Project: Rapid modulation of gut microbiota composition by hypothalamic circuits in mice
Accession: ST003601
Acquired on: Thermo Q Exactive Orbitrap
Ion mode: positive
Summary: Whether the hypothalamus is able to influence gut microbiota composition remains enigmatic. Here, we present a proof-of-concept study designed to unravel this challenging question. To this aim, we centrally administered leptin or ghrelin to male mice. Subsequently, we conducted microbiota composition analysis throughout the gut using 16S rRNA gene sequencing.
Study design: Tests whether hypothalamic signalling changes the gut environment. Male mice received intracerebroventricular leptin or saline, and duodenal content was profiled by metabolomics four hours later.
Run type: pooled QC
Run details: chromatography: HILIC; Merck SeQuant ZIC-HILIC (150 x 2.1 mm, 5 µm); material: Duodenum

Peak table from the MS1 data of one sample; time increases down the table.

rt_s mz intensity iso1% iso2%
474 67.042 5.2e5 - -
474 130.109 3.8e5 - -
474 394.179 3.6e5 - -
474 343.295 3.4e5 35 -
474 352.165 2.7e5 - -
474 152.057 2.0e5 - -
474 449.276 1.8e5 - -
474 70.065 1.8e5 - -
474 136.062 1.7e5 - -
474 101.060 1.6e5 - -
474 268.103 1.5e5 - -
474 184.985 1.4e5 - -
474 150.058 1.3e5 - -
474 204.123 1.2e5 - -
474 129.102 1.1e5 - -
474 131.533 1.1e5 - -
474 106.052 1.0e5 - -
474 197.001 9.0e4 - -
474 138.995 8.7e4 - -
474 141.102 8.7e4 - -
474 125.071 8.6e4 - -
474 117.066 8.6e4 - -
474 352.320 8.5e4 - -
474 274.176 8.5e4 - -
474 127.087 8.1e4 - -
474 459.263 8.0e4 - -
474 145.108 7.9e4 - -
474 96.057 7.3e4 - -
474 360.202 7.2e4 - -
474 256.175 7.1e4 - -
474 288.180 6.5e4 - -
474 178.123 6.3e4 - -
474 186.981 6.3e4 - -
474 115.075 6.1e4 - -
474 139.087 5.9e4 - -
474 226.012 5.3e4 - -
474 157.097 5.1e4 - -
474 111.092 5.0e4 - -
474 97.040 4.7e4 - -
474 128.143 4.6e4 - -
474 98.512 4.3e4 - -
474 153.066 4.3e4 - -
474 115.063 4.2e4 - -
474 223.988 4.1e4 - -
474 135.079 4.0e4 - -
474 112.087 4.0e4 - -
474 95.036 3.0e4 - -
477 182.985 9.7e5 - -
477 314.207 8.1e5 - -
477 64.016 7.7e5 - -
477 161.130 6.0e5 - -
477 206.045 5.3e5 - -
477 196.097 5.3e5 - -
477 146.117 4.0e5 - -
477 120.081 3.0e5 - -
477 401.275 2.8e5 - -
477 79.990 2.8e5 - -
477 102.128 1.3e5 - -
477 124.087 1.2e5 - -
477 62.060 1.1e5 - -
477 115.087 8.5e4 - -
477 213.983 8.3e4 - -
477 111.055 8.2e4 - -
477 113.071 6.6e4 - -
477 172.956 6.3e4 - -
477 143.082 3.8e4 - -
477 79.021 2.6e4 - -
480 60.045 9.1e5 5 -
480 128.082 2.0e5 - -
480 138.091 1.8e5 - -
480 185.128 8.6e4 - -
480 109.022 6.0e4 - -
480 154.990 4.8e4 - -
480 139.988 4.1e4 - -
480 138.066 3.3e4 - -
483 83.058 9.1e5 - -
483 512.344 2.2e5 - -
483 433.246 8.3e4 - -
483 445.302 7.7e4 - -
487 794.605 5.8e5 - -
487 304.175 4.7e5 - -
487 202.180 2.8e5 - -
487 104.071 2.8e5 - -
490 768.588 6.3e5 - -
490 768.553 2.7e5 37 -
490 72.081 2.4e5 - -
490 815.631 1.2e5 - -
490 83.069 7.6e4 - -
493 800.615 6.6e5 55 -
493 87.175 5.9e5 - -
493 387.260 3.5e5 - -
493 60.081 1.7e5 - -
493 83.074 4.4e4 - -
497 217.154 3.5e5 - -
497 184.072 1.3e5 - -
497 140.081 6.9e4 - -
500 399.259 5.5e5 - -
500 744.589 4.3e5 44 -
500 83.040 4.3e5 - -
503 346.233 5.5e5 - -
503 326.207 4.8e5 - -
503 530.296 3.9e5 - -
503 526.314 2.9e5 - -
503 374.227 2.7e5 - -
509 336.192 2.6e5 - -
513 132.095 9.5e5 - -
516 288.191 9.8e5 - -
516 263.138 9.8e5 - -
516 240.102 8.7e5 - -
516 64.016 6.2e5 - -
516 104.093 5.4e5 - -
516 429.270 4.9e5 - -
516 359.228 4.2e5 - -
516 240.109 3.6e5 - -
516 104.125 3.1e5 - -
516 360.212 2.0e5 - -
519 134.081 9.6e5 - -
519 118.086 8.7e5 - -
519 130.097 8.5e5 - -
519 813.683 8.2e5 57 -
519 811.668 6.1e5 47 -
519 67.042 5.2e5 - -
519 360.191 4.3e5 - -
519 385.244 3.9e5 - -
519 112.051 3.6e5 - -
519 122.096 3.4e5 - -
519 88.039 2.8e5 - -
519 79.990 2.0e5 - -
519 417.270 1.7e5 - -
519 224.012 9.9e4 - -
522 141.113 9.3e5 - -
522 470.297 7.6e5 - -
522 247.111 7.5e5 - -
522 88.076 4.3e5 - -
522 553.293 3.2e5 - -
522 246.133 2.0e5 - -
522 320.163 1.9e5 - -
522 82.053 1.1e5 - -
522 73.076 1.0e5 - -
522 445.265 9.7e4 - -
522 444.281 8.3e4 - -
525 237.087 9.8e5 - -
525 701.559 8.7e5 - -
525 403.255 6.5e5 20 -
525 731.606 6.3e5 46 -
525 79.029 5.9e5 - -
525 717.589 4.5e5 - -
525 389.239 4.3e5 - -
525 300.191 3.5e5 - -
525 83.081 3.0e5 - -
525 302.150 2.3e5 - -
525 128.107 9.0e4 - -
525 364.188 3.9e4 - -
529 161.092 7.3e5 - -
529 130.109 6.3e5 - -
529 721.585 5.2e5 - -
529 318.202 4.8e5 - -
529 345.213 4.2e5 - -
529 231.170 3.2e5 - -
529 691.566 3.2e5 - -
529 312.191 2.9e5 - -
529 184.072 2.3e5 - -
529 134.117 1.7e5 - -
529 184.065 1.6e5 - -
529 186.112 9.1e4 - -
529 131.533 9.0e4 - -
529 103.095 5.1e4 - -
529 68.045 3.9e4 - -
532 144.081 4.6e5 - -
532 61.040 4.3e5 - -
532 120.056 3.0e5 - -
532 126.066 2.4e5 - -
532 147.115 2.1e5 - -
532 69.045 2.0e5 - -
532 415.255 1.9e5 - -
532 195.123 1.3e5 - -
532 560.308 1.2e5 - -
532 130.064 1.0e5 - -
532 83.066 1.0e5 - -
532 83.047 4.9e4 - -
535 182.048 8.8e5 6 -
535 64.016 8.5e5 - -
535 480.344 8.1e5 - -
535 417.253 2.2e5 - -
535 391.201 7.9e4 - -
535 359.103 6.6e4 - -
535 184.933 5.4e4 - -
535 144.065 5.1e4 - -
538 417.234 1.7e5 - -
538 346.197 1.4e5 - -
542 616.284 1.5e5 - -
545 233.149 9.2e5 - -
545 510.355 6.2e5 - -
545 67.042 4.7e5 - -
545 134.117 2.5e5 - -
545 154.097 2.5e5 - -
545 133.031 1.8e5 - -
545 171.113 1.6e5 - -
545 659.339 9.7e4 - -
545 83.071 5.6e4 - -
